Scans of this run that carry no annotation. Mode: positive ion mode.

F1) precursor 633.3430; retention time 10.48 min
[619.035,63],
[618.021,44],
[616.168,100],
[615.368,83],
[576.387,43],
[561.237,59],
[529.919,43],
[528.218,44],
[499.299,98],
[406.370,49],
[365.176,43],
[357.201,43],
[339.152,60],
[307.125,57]

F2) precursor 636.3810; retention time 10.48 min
[636.390,100],
[618.960,4],
[607.741,15],
[601.225,4],
[565.713,4],
[560.760,4],
[530.966,4],
[522.626,18],
[514.936,5],
[488.250,6],
[339.194,8],
[241.121,5],
[177.166,6],
[145.135,7]

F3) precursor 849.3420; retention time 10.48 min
[849.343,100],
[806.833,1],
[797.318,1],
[755.330,1],
[712.291,1],
[453.174,1],
[385.154,1],
[367.138,1],
[291.216,1],
[281.104,1],
[175.133,1]

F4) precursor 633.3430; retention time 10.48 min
[615.348,48],
[602.288,36],
[593.285,59],
[588.249,34],
[457.454,74],
[452.306,47],
[440.440,38],
[422.978,54],
[387.229,70],
[378.951,37],
[369.885,100],
[317.159,34],
[291.231,61],
[209.139,36]

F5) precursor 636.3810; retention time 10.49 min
[618.055,45],
[580.119,45],
[568.863,45],
[495.465,45],
[485.900,59],
[413.109,61],
[412.181,70],
[386.191,52],
[357.144,45],
[341.191,48],
[335.124,52],
[333.188,100],
[265.141,50],
[183.105,52]

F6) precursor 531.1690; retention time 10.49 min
[451.309,58],
[411.324,50],
[411.303,100],
[303.789,49]

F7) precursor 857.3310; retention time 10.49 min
[857.330,100],
[828.726,3],
[805.482,2],
[751.479,2],
[727.236,3],
[714.446,2],
[627.999,3],
[599.209,2],
[489.927,3],
[489.295,2],
[452.492,2],
[446.392,2],
[367.138,6],
[155.069,5]

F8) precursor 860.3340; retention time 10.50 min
[860.331,100],
[844.028,3],
[818.344,3],
[817.833,4],
[738.919,4],
[731.787,7],
[731.268,7],
[689.283,4],
[688.761,10],
[648.232,3],
[476.158,4],
[453.176,4],
[387.168,3],
[83.093,3]

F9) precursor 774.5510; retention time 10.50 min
[707.463,7],
[500.710,19],
[469.069,10],
[333.215,9],
[333.182,13],
[305.205,9],
[275.178,8],
[217.157,12],
[217.148,9],
[188.101,7],
[159.097,21],
[103.082,9],
[102.064,10],
[101.059,100]

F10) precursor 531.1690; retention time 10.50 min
[411.308,100],
[177.130,52]

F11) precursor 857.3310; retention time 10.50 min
[857.328,100],
[847.141,2],
[845.027,14],
[834.889,2],
[824.811,3],
[823.429,3],
[740.463,3],
[725.987,2],
[599.218,3],
[500.340,2],
[367.146,5],
[281.099,3],
[241.108,3],
[165.137,2]

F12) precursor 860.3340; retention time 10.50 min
[860.338,100],
[845.456,10],
[842.548,5],
[817.308,4],
[800.432,3],
[793.567,3],
[792.900,3],
[696.890,3],
[625.279,3],
[601.224,8],
[514.305,3],
[475.172,5],
[295.171,3],
[140.074,4]

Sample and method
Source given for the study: cover crops
Preparation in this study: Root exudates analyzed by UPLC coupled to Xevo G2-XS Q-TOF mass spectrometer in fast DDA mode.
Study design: Root exudates of about 19 cover crop species were profiled by untapped LC-MS/MS in data-dependent acquisition mode. Each species has about three replicates, alongside pooled QC and blank samples. The design supports comparing exudate profiles between species.
Material: root exudate
Project: CoverCrop RootExudates LCMS/MS DDA
